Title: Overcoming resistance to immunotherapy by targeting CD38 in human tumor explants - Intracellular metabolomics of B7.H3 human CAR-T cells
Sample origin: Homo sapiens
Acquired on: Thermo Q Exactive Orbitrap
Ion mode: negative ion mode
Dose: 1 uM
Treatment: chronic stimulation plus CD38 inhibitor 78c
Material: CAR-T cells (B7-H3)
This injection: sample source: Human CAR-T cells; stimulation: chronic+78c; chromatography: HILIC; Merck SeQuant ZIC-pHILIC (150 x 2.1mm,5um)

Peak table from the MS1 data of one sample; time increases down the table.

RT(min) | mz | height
10.76 | 194.007 | 5.3e5
10.76 | 389.985 | 4.2e5
10.76 | 442.962 | 2.8e5
10.76 | 364.985 | 2.5e5
10.76 | 546.935 | 1.8e5
10.76 | 233.999 | 1.7e5
10.78 | 377.016 | 1.1e6
10.78 | 126.019 | 5.7e5
10.78 | 205.035 | 3.5e5
10.78 | 238.035 | 2.4e5
10.78 | 371.986 | 1.7e5
10.78 | 203.019 | 1.6e5
10.78 | 144.030 | 1.6e5
10.78 | 196.025 | 1.5e5
10.80 | 178.051 | 8.2e5
10.80 | 395.027 | 7.7e5
10.80 | 236.041 | 4.5e5
10.80 | 170.045 | 3.5e5
10.80 | 222.040 | 3.3e5
10.80 | 136.040 | 3.0e5
10.80 | 194.045 | 2.1e5
10.80 | 204.015 | 2.0e5
10.80 | 300.035 | 1.8e5
10.80 | 284.973 | 1.6e5
10.82 | 277.056 | 1.3e6
10.82 | 175.024 | 7.6e5
10.82 | 142.014 | 4.9e5
10.82 | 110.024 | 4.3e5
10.82 | 160.025 | 3.7e5
10.82 | 369.031 | 3.2e5
10.82 | 221.030 | 2.9e5
10.82 | 376.020 | 2.9e5
10.82 | 409.098 | 2.4e5
10.82 | 131.035 | 1.5e5
10.82 | 140.035 | 1.4e5
10.84 | 127.003 | 1.2e6
10.84 | 206.030 | 6.0e5
10.84 | 333.059 | 5.1e5
10.84 | 362.084 | 4.8e5
10.84 | 106.022 | 4.7e5
10.84 | 168.990 | 4.4e5
10.84 | 249.025 | 3.4e5
10.84 | 351.037 | 3.1e5
10.84 | 198.986 | 2.5e5
10.84 | 479.067 | 2.4e5
10.86 | 291.083 | 3.4e5
10.86 | 125.024 | 3.3e5
10.86 | 333.027 | 2.7e5
10.86 | 363.002 | 2.5e5
10.86 | 241.030 | 2.4e5
10.86 | 310.902 | 1.8e5
10.86 | 233.924 | 1.5e5
10.86 | 319.011 | 1.4e5
10.88 | 236.987 | 1.0e6
10.88 | 314.965 | 7.2e5
10.88 | 187.024 | 3.4e5
10.88 | 359.119 | 3.2e5
10.88 | 261.025 | 3.1e5
10.88 | 235.991 | 2.5e5
10.88 | 313.968 | 1.9e5
10.88 | 198.004 | 1.5e5
10.88 | 393.067 | 1.4e5
10.90 | 161.045 | 8.9e5
10.90 | 364.056 | 4.6e5
10.90 | 321.063 | 3.2e5
10.90 | 379.068 | 2.7e5
10.90 | 367.039 | 2.5e5
10.90 | 357.958 | 2.5e5
10.90 | 205.052 | 2.3e5
10.90 | 436.932 | 2.2e5
10.90 | 397.079 | 2.1e5
10.90 | 231.014 | 2.0e5
10.90 | 299.014 | 1.8e5
10.90 | 261.061 | 1.7e5
10.90 | 356.062 | 1.7e5
10.90 | 297.025 | 1.6e5
10.90 | 392.942 | 1.5e5
10.90 | 241.046 | 1.4e5
10.92 | 358.955 | 8.8e5
10.92 | 361.007 | 6.8e5
10.92 | 201.038 | 5.9e5
10.92 | 243.014 | 3.2e5
10.92 | 523.068 | 2.3e5
10.92 | 367.105 | 2.1e5
10.92 | 169.014 | 2.0e5
10.92 | 242.054 | 1.9e5
10.92 | 183.041 | 1.6e5
10.92 | 531.054 | 1.4e5
10.94 | 279.072 | 1.2e6
10.94 | 170.993 | 9.6e5
10.94 | 283.029 | 9.6e5
10.94 | 426.022 | 9.5e5
10.94 | 280.977 | 7.9e5
10.94 | 124.988 | 7.3e5
10.94 | 323.061 | 6.2e5
10.94 | 213.051 | 4.7e5
10.94 | 407.083 | 4.6e5
10.94 | 427.036 | 4.2e5
10.94 | 431.046 | 4.1e5
10.94 | 293.051 | 3.2e5
10.94 | 259.022 | 2.8e5
10.94 | 282.033 | 2.7e5
10.94 | 257.041 | 2.6e5
10.94 | 527.008 | 2.3e5
10.94 | 221.012 | 2.3e5
10.94 | 264.473 | 2.2e5
10.94 | 295.054 | 2.1e5
10.94 | 449.031 | 2.1e5
10.94 | 335.025 | 2.1e5
10.94 | 208.993 | 1.8e5
10.94 | 215.019 | 1.8e5
10.94 | 279.981 | 1.8e5
10.94 | 360.010 | 1.7e5
10.94 | 282.993 | 1.6e5
10.94 | 318.046 | 1.5e5
10.94 | 286.970 | 1.4e5
10.96 | 140.983 | 7.8e5
10.96 | 461.057 | 5.6e5
10.96 | 141.019 | 3.6e5
10.96 | 174.947 | 3.6e5
10.96 | 78.959 | 3.3e5
10.96 | 233.030 | 3.2e5
10.96 | 259.045 | 3.0e5
10.96 | 229.035 | 2.7e5
10.96 | 505.012 | 2.5e5
10.96 | 549.952 | 1.8e5
10.96 | 421.062 | 1.8e5
10.96 | 170.997 | 1.5e5
10.96 | 257.924 | 1.5e5
10.96 | 549.937 | 1.4e5
10.96 | 274.056 | 1.4e5
10.98 | 288.949 | 8.7e5
10.98 | 445.053 | 3.1e5
10.98 | 558.911 | 2.7e5
10.98 | 366.927 | 2.5e5
10.98 | 545.967 | 2.3e5
10.98 | 287.953 | 2.3e5
10.98 | 194.939 | 1.4e5
10.98 | 333.046 | 1.4e5
11.00 | 88.988 | 8.5e5
11.00 | 257.030 | 7.6e5
11.00 | 210.972 | 4.6e5
11.00 | 336.898 | 4.3e5
11.00 | 213.040 | 3.8e5
11.00 | 266.087 | 3.3e5
11.00 | 195.029 | 2.6e5
11.00 | 465.088 | 2.6e5
11.00 | 380.063 | 2.3e5
11.00 | 281.051 | 2.0e5
11.00 | 270.938 | 2.0e5
11.00 | 279.035 | 1.9e5
11.00 | 289.032 | 1.9e5
11.00 | 298.913 | 1.7e5
11.00 | 284.040 | 1.5e5
11.02 | 201.004 | 8.2e5
11.02 | 247.045 | 5.9e5
11.02 | 186.004 | 3.5e5
11.02 | 367.051 | 3.4e5
11.02 | 307.030 | 2.9e5
11.02 | 114.019 | 2.7e5
11.02 | 162.960 | 1.9e5
11.02 | 154.014 | 1.7e5
11.02 | 231.051 | 1.5e5
11.02 | 375.057 | 1.4e5
11.04 | 146.993 | 7.0e5
11.04 | 275.040 | 5.4e5
11.04 | 194.905 | 4.0e5
11.04 | 395.063 | 3.1e5
11.04 | 201.040 | 3.1e5
11.04 | 242.961 | 2.6e5
11.04 | 174.954 | 2.1e5
11.04 | 171.029 | 2.1e5
11.04 | 270.025 | 2.0e5
11.04 | 249.061 | 2.0e5
11.04 | 292.891 | 1.5e5
11.04 | 301.019 | 1.5e5
11.04 | 157.014 | 1.4e5
11.06 | 154.947 | 8.5e5
11.06 | 477.068 | 6.6e5
11.06 | 273.024 | 5.6e5
11.06 | 466.942 | 4.9e5
11.06 | 113.024 | 3.1e5
11.06 | 183.029 | 2.6e5
11.06 | 305.062 | 2.2e5
11.06 | 476.072 | 1.6e5
11.06 | 380.905 | 1.4e5
11.08 | 425.037 | 1.2e6
11.08 | 395.027 | 6.4e5
11.08 | 149.009 | 4.6e5
11.08 | 118.014 | 2.4e5
11.08 | 394.030 | 1.9e5
11.08 | 197.009 | 1.8e5
11.10 | 406.031 | 6.9e5
11.10 | 135.023 | 4.1e5
11.10 | 335.157 | 3.8e5
11.10 | 365.016 | 3.2e5
11.10 | 381.047 | 1.9e5
11.10 | 735.985 | 1.8e5
11.10 | 321.026 | 1.7e5
11.10 | 401.016 | 1.5e5
11.10 | 241.964 | 1.5e5
11.12 | 135.023 | 1.1e6
11.12 | 349.021 | 3.1e5
11.12 | 250.978 | 1.9e5
11.12 | 312.992 | 1.4e5
11.13 | 135.048 | 4.0e5
11.13 | 207.005 | 3.2e5
11.13 | 423.120 | 2.2e5
11.13 | 90.971 | 1.4e5
11.15 | 96.977 | 8.2e5
11.15 | 378.036 | 4.6e5
11.15 | 460.003 | 3.1e5
11.15 | 244.970 | 2.2e5
11.15 | 312.984 | 1.7e5
11.15 | 328.030 | 1.5e5
11.17 | 565.047 | 1.1e6
11.17 | 306.051 | 3.5e5
11.17 | 402.994 | 3.1e5
11.17 | 667.022 | 3.1e5
11.17 | 689.006 | 3.0e5
11.17 | 582.948 | 2.9e5
11.17 | 423.252 | 2.5e5
11.17 | 496.955 | 2.2e5
11.17 | 390.954 | 1.9e5
11.17 | 328.936 | 1.8e5
11.17 | 139.975 | 1.7e5
11.17 | 526.995 | 1.6e5
11.19 | 452.993 | 4.6e5
11.19 | 445.003 | 4.3e5
11.19 | 233.010 | 2.2e5
11.19 | 500.999 | 2.2e5
11.19 | 172.985 | 2.2e5
11.19 | 208.046 | 1.4e5
11.21 | 105.757 | 4.3e5
11.21 | 134.047 | 4.0e5
11.21 | 422.783 | 2.9e5
11.21 | 675.009 | 2.3e5
11.21 | 380.035 | 2.2e5
11.21 | 478.974 | 1.7e5
11.21 | 280.055 | 1.4e5
11.21 | 387.015 | 1.4e5
11.23 | 72.993 | 3.2e5
11.23 | 207.022 | 3.0e5
11.23 | 143.107 | 2.4e5
11.25 | 135.034 | 1.2e6
11.25 | 350.041 | 7.5e5
11.25 | 338.072 | 6.5e5
11.25 | 474.974 | 4.6e5
11.25 | 278.056 | 4.1e5
11.25 | 534.968 | 2.5e5
11.25 | 135.046 | 2.2e5
11.25 | 261.072 | 1.4e5
11.27 | 309.991 | 1.0e6
11.27 | 427.030 | 2.2e5
11.27 | 710.987 | 2.0e5
11.27 | 135.044 | 1.8e5
11.27 | 171.139 | 1.7e5
11.27 | 479.107 | 1.7e5
11.27 | 149.994 | 1.5e5
11.29 | 363.067 | 6.7e5
11.29 | 238.007 | 5.8e5
11.29 | 480.981 | 5.1e5
11.29 | 291.083 | 4.4e5
11.29 | 161.026 | 3.9e5
11.29 | 352.040 | 3.6e5
11.29 | 392.027 | 1.9e5
11.29 | 135.011 | 1.4e5
11.31 | 115.076 | 2.9e5
11.31 | 135.945 | 2.2e5
11.31 | 88.004 | 1.9e5
11.33 | 200.020 | 7.3e5
11.33 | 321.046 | 4.1e5
11.33 | 221.030 | 2.1e5
11.33 | 269.029 | 1.9e5
11.33 | 138.019 | 1.5e5
11.35 | 117.019 | 5.6e5
11.35 | 335.073 | 3.1e5
11.35 | 313.019 | 2.3e5
11.35 | 124.040 | 1.4e5
11.35 | 256.046 | 1.4e5
11.37 | 206.988 | 3.8e5
11.37 | 306.939 | 3.2e5
11.37 | 333.057 | 2.4e5
11.37 | 510.949 | 2.3e5
11.39 | 177.004 | 2.7e5
11.39 | 94.977 | 1.5e5
11.39 | 492.938 | 1.5e5
11.41 | 259.022 | 4.9e5
11.41 | 135.072 | 2.4e5
11.41 | 426.042 | 1.4e5
11.43 | 466.942 | 5.1e5
11.43 | 389.966 | 4.4e5
11.43 | 179.019 | 2.8e5
11.43 | 194.996 | 2.8e5
11.43 | 247.045 | 2.1e5
11.43 | 136.035 | 1.7e5
11.45 | 387.969 | 7.3e5
11.45 | 293.051 | 4.4e5
11.45 | 363.037 | 3.3e5
11.45 | 267.035 | 2.6e5
11.45 | 417.058 | 2.0e5
11.45 | 509.058 | 1.8e5
11.45 | 317.014 | 1.7e5
11.45 | 287.040 | 1.5e5
11.47 | 201.051 | 1.0e6
11.47 | 118.998 | 4.6e5
11.47 | 249.061 | 2.2e5
11.47 | 255.014 | 1.9e5
11.47 | 429.087 | 1.5e5
11.47 | 241.011 | 1.4e5
11.48 | 341.072 | 4.8e5
11.48 | 432.091 | 3.8e5
11.48 | 245.041 | 2.0e5
11.48 | 270.025 | 1.9e5
11.48 | 390.962 | 1.7e5
11.50 | 161.009 | 7.7e5
11.50 | 135.024 | 7.1e5
11.50 | 421.006 | 2.7e5
11.50 | 134.047 | 1.7e5
11.52 | 285.025 | 1.6e5
11.52 | 229.035 | 1.5e5
11.54 | 316.980 | 8.2e5
11.54 | 275.040 | 5.5e5
11.54 | 413.020 | 2.0e5
11.54 | 290.970 | 1.9e5
11.54 | 220.936 | 1.7e5
11.56 | 117.019 | 7.1e5
11.56 | 170.009 | 3.8e5
11.56 | 185.045 | 2.0e5
11.56 | 315.984 | 1.9e5
11.56 | 227.030 | 1.5e5
11.58 | 206.030 | 3.0e5
11.58 | 73.029 | 2.3e5
11.58 | 271.056 | 1.8e5
11.60 | 334.010 | 6.1e5
11.60 | 177.986 | 3.8e5
11.60 | 263.021 | 2.4e5
11.60 | 289.067 | 2.1e5
11.62 | 257.030 | 8.5e5
11.62 | 299.953 | 4.9e5
11.62 | 365.016 | 2.7e5
11.62 | 257.924 | 2.4e5
11.62 | 221.975 | 2.4e5
11.62 | 72.993 | 2.3e5
11.62 | 334.046 | 2.0e5
11.62 | 256.959 | 2.0e5
11.62 | 301.948 | 1.9e5
11.62 | 183.041 | 1.9e5
11.64 | 222.972 | 8.9e5
11.64 | 335.042 | 7.3e5
11.64 | 378.926 | 3.2e5
11.66 | 242.030 | 3.2e5
11.66 | 360.970 | 1.5e5
11.68 | 235.045 | 7.4e5
11.68 | 282.993 | 3.9e5
11.68 | 252.982 | 2.9e5
11.68 | 215.019 | 2.3e5
11.70 | 219.062 | 7.2e5
11.70 | 194.905 | 6.0e5
11.70 | 291.035 | 3.5e5
11.70 | 451.072 | 3.5e5
11.70 | 367.051 | 2.2e5
11.70 | 292.891 | 1.5e5
11.70 | 336.057 | 1.4e5
11.72 | 263.051 | 9.3e5
11.72 | 246.025 | 6.0e5
11.72 | 182.964 | 4.6e5
11.72 | 276.931 | 3.9e5
11.72 | 173.957 | 3.3e5
11.72 | 272.882 | 2.6e5
11.72 | 301.020 | 2.5e5
11.72 | 247.045 | 2.0e5
11.72 | 122.967 | 1.8e5
11.72 | 406.902 | 1.8e5
11.74 | 265.056 | 7.8e5
11.74 | 309.046 | 4.5e5
11.74 | 317.062 | 3.5e5
11.74 | 291.087 | 2.5e5
11.74 | 315.035 | 1.9e5
11.74 | 259.920 | 1.7e5
11.74 | 461.057 | 1.7e5
11.76 | 205.035 | 9.4e5
11.76 | 336.898 | 6.1e5
11.76 | 162.960 | 3.0e5
11.76 | 333.046 | 1.7e5
11.76 | 228.931 | 1.7e5
11.76 | 380.905 | 1.5e5
11.76 | 358.880 | 1.5e5
11.76 | 259.045 | 1.4e5
11.78 | 154.998 | 1.9e5
11.78 | 320.895 | 1.8e5
11.78 | 294.993 | 1.6e5
11.78 | 372.970 | 1.5e5
11.78 | 387.056 | 1.4e5
11.80 | 477.068 | 3.8e5
11.80 | 343.030 | 2.7e5
11.80 | 279.035 | 2.1e5
11.80 | 194.939 | 1.9e5
11.80 | 328.925 | 1.7e5
11.80 | 335.902 | 1.6e5
